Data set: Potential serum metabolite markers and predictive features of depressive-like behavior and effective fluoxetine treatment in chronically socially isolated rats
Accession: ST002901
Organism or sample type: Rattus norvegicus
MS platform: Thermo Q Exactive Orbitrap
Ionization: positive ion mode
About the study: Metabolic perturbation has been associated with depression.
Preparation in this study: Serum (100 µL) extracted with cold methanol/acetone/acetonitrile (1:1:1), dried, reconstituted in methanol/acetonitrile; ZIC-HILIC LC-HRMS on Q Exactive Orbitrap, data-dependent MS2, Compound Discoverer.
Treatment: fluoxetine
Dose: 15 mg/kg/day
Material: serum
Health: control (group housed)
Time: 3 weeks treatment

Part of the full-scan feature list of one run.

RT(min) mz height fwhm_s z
11.90 222.0854 6.0e4 20 -
11.90 284.3304 5.3e4 69 -
11.90 223.1061 5.1e4 172 -
11.95 255.9773 1.3e6 10 -
11.95 191.1022 5.7e5 19 -
11.95 235.0659 4.6e5 13 -
11.95 186.1056 3.1e5 13 -
11.95 323.9644 2.9e5 10 -
11.95 150.0580 1.8e5 20 -
11.95 79.0415 6.5e4 313 -
11.95 241.0289 6.4e4 23 -
11.95 115.0694 4.0e4 119 -
12.00 101.0708 1.1e6 13 -
12.00 148.0732 7.7e5 13 -
12.00 192.0370 5.7e5 10 -
12.00 152.0315 5.5e5 10 -
12.00 80.0495 1.4e5 26 -
12.00 112.0391 1.1e5 16 -
12.00 125.0708 1.1e5 20 -
12.00 268.9824 1.0e5 13 -
12.00 83.0803 5.9e4 19 -
12.00 67.0291 5.5e4 109 -
12.06 210.0168 1.3e6 13 -
12.06 74.0963 1.1e6 26 -
12.06 79.0430 1.1e6 13 -
12.06 117.0657 7.2e5 13 -
12.06 77.0425 4.4e5 13 -
12.06 175.1074 7.3e4 23 -
12.06 212.0123 5.5e4 13 -
12.11 88.0391 4.6e5 26 -
12.11 158.1173 2.5e5 96 -
12.11 318.0640 1.0e5 13 -
12.11 518.3203 8.3e4 59 -
12.11 542.3203 6.6e4 23 -
12.11 182.0809 3.1e4 113 -
12.11 525.3730 2.8e4 172 -
12.17 138.0544 7.8e4 33 -
12.17 282.1176 6.4e4 26 -
12.17 234.0765 6.0e4 20 -
12.17 544.3383 5.4e4 142 -
12.17 546.3516 4.3e4 20 -
12.22 173.0918 1.1e6 13 1
12.22 132.0766 9.0e5 16 -
12.22 87.0551 8.1e5 13 -
12.22 150.0758 6.4e5 10 -
12.22 116.0340 5.5e5 13 -
12.22 127.0864 4.2e5 13 -
12.22 277.0376 3.9e5 13 -
12.22 304.0484 2.7e5 13 -
12.22 107.0468 2.5e5 13 -
12.22 203.1023 2.4e5 13 -
12.22 74.0236 2.3e5 16 -
12.22 234.0820 2.3e5 13 -
12.22 154.0206 2.2e5 13 -
12.22 92.0463 1.6e5 13 -
12.22 157.0605 1.3e5 13 -
12.22 65.0192 1.2e5 13 -
12.22 134.0577 1.2e5 20 -
12.22 189.0866 9.6e4 13 -
12.22 165.0877 9.0e4 13 -
12.22 156.0718 4.4e4 49 -
12.22 228.0064 4.2e4 16 -
12.22 83.0445 3.3e4 20 -
12.22 134.0809 3.3e4 66 -
12.22 120.0903 2.3e4 63 -
12.22 111.0439 1.9e4 23 -
12.27 896.4836 1.4e6 16 2
12.27 123.0853 1.2e6 36 1
12.27 72.0807 3.8e5 53 -
12.27 106.0459 2.1e5 20 -
12.27 234.0967 2.0e5 20 -
12.27 150.0581 1.8e5 53 -
12.27 496.3386 1.5e5 136 -
12.27 222.1136 1.4e5 293 -
12.27 553.7760 8.3e4 13 -
12.27 520.3388 7.0e4 149 -
12.27 336.1911 6.9e4 13 -
12.27 251.0995 6.3e4 39 -
12.27 345.0247 6.3e4 13 -
12.27 274.0894 5.8e4 20 -
12.27 121.0687 5.6e4 36 -
12.27 133.0316 4.7e4 50 -
12.27 77.0911 4.2e4 56 -
12.27 242.0751 4.2e4 96 -
12.27 522.3542 3.8e4 126 -
12.27 140.0704 3.5e4 113 -
12.27 121.0839 2.7e4 56 -
12.27 188.0703 2.5e4 46 -
12.27 151.0859 2.2e4 33 -
12.33 74.0963 1.4e6 20 -
12.33 74.0600 5.3e5 93 -
12.33 249.1075 4.1e5 13 -
12.33 178.0084 2.9e5 13 -
12.33 166.0861 2.5e5 129 1
12.33 183.0188 1.3e5 13 -
12.33 252.1071 1.3e5 20 -
12.33 240.0787 9.9e4 307 -
12.33 135.0479 8.7e4 10 -
12.33 238.0863 6.8e4 212 -
12.33 758.5670 5.4e4 142 -
12.33 60.0809 4.9e4 132 -
12.33 815.6955 2.4e4 36 -
12.33 216.1225 2.1e4 27 -
12.39 90.0912 5.3e5 46 -
12.39 141.1132 5.3e5 56 1
12.39 226.9510 1.8e5 23 -
12.39 199.9902 1.2e5 13 -
12.39 205.0006 5.6e4 10 -
12.39 267.9773 4.9e4 10 -
12.39 212.0948 2.9e4 156 -
12.39 107.9666 2.6e4 20 -
12.39 235.1436 2.2e4 17 -
12.39 230.2474 1.9e4 90 -
12.44 135.0026 1.4e5 23 -
12.44 310.1124 8.1e4 33 -
12.44 291.1179 3.4e4 23 -
12.44 294.9382 3.3e4 13 -
12.44 216.9223 2.9e4 13 -
12.44 380.2547 2.9e4 96 -
12.50 154.9899 3.9e5 83 -
12.50 164.0915 2.3e5 13 -
12.50 270.9769 5.0e4 17 -
12.50 155.9736 3.5e4 30 -
12.50 256.1749 2.3e4 90 -
12.50 137.9983 2.1e4 20 -
12.50 128.9505 2.1e4 26 -
12.55 229.1178 1.4e6 33 1
12.55 76.0392 7.0e5 13 -
12.55 104.0704 3.4e5 13 -
12.55 309.1284 3.2e5 30 1
12.55 273.0817 4.1e4 23 -
12.55 109.0714 2.6e4 215 -
12.55 198.0040 2.5e4 17 -
12.55 145.0970 2.4e4 30 -
12.55 353.0920 2.2e4 13 -
12.55 354.9310 1.9e4 17 -
12.61 74.0963 1.3e6 13 -
12.61 88.0755 7.2e5 53 -
12.61 84.0806 6.0e5 23 -
12.61 249.0451 3.0e5 10 -
12.61 402.1253 2.8e5 17 -
12.61 212.1000 2.5e5 10 -
12.61 302.2066 1.5e5 40 1
12.61 406.1323 8.8e4 17 -
12.61 331.1103 8.0e4 33 -
12.61 138.0546 7.8e4 23 -
12.61 76.0756 7.2e4 515 -
12.61 860.4694 5.0e4 20 -
12.61 177.1342 2.2e4 27 -
12.66 83.0580 4.7e5 40 -
12.66 227.0632 4.4e5 13 -
12.66 188.0549 3.9e5 13 -
12.66 142.0496 1.9e5 17 -
12.66 288.0535 4.5e4 17 -
12.66 156.0418 4.0e4 109 -
12.66 759.5694 3.2e4 103 -
12.66 230.1132 2.9e4 37 -
12.66 352.3200 2.9e4 106 -
12.66 91.0521 1.9e4 40 -
12.72 60.0558 5.0e5 23 -
12.72 144.1016 3.6e5 67 -
12.72 181.0582 1.4e5 17 -
12.72 497.3417 4.9e4 132 -
12.72 309.2242 2.9e4 23 -
12.72 165.0464 2.4e4 119 -
12.72 75.0553 2.3e4 83 -
12.72 368.4240 2.2e4 90 -
12.77 351.1974 1.1e6 10 -
12.77 122.0809 1.1e6 13 -
12.77 70.0651 1.0e6 13 -
12.77 214.0582 8.1e5 13 -
12.77 220.0663 7.7e5 17 1
12.77 84.0806 6.4e5 20 -
12.77 84.0572 5.7e5 43 -
12.77 120.0653 5.7e5 53 -
12.77 141.1132 5.0e5 43 -
12.77 177.1000 4.9e5 13 -
12.77 115.0863 4.1e5 13 -
12.77 114.0547 3.7e5 17 -
12.77 86.0962 3.6e5 36 1
12.77 104.0704 3.3e5 109 1
12.77 200.1024 3.2e5 13 -
12.77 133.0968 2.5e5 13 -
12.77 160.0732 2.5e5 10 -
12.77 395.1613 2.5e5 13 -
12.77 141.0655 2.3e5 13 -
12.77 177.0866 2.2e5 17 -
12.77 271.0478 1.8e5 13 -
12.77 124.0886 1.4e5 67 -
12.77 153.0633 1.3e5 13 -
12.77 417.1434 1.1e5 13 -
12.77 79.9897 1.0e5 79 -
12.77 130.0972 1.0e5 10 -
12.77 288.1907 5.5e4 30 -
12.77 81.0422 5.4e4 40 -
12.77 146.1173 2.9e4 139 -
12.77 68.0495 2.9e4 60 -
12.77 521.3415 2.6e4 46 -
12.77 170.1284 2.4e4 100 -
12.83 288.0739 2.2e5 30 -
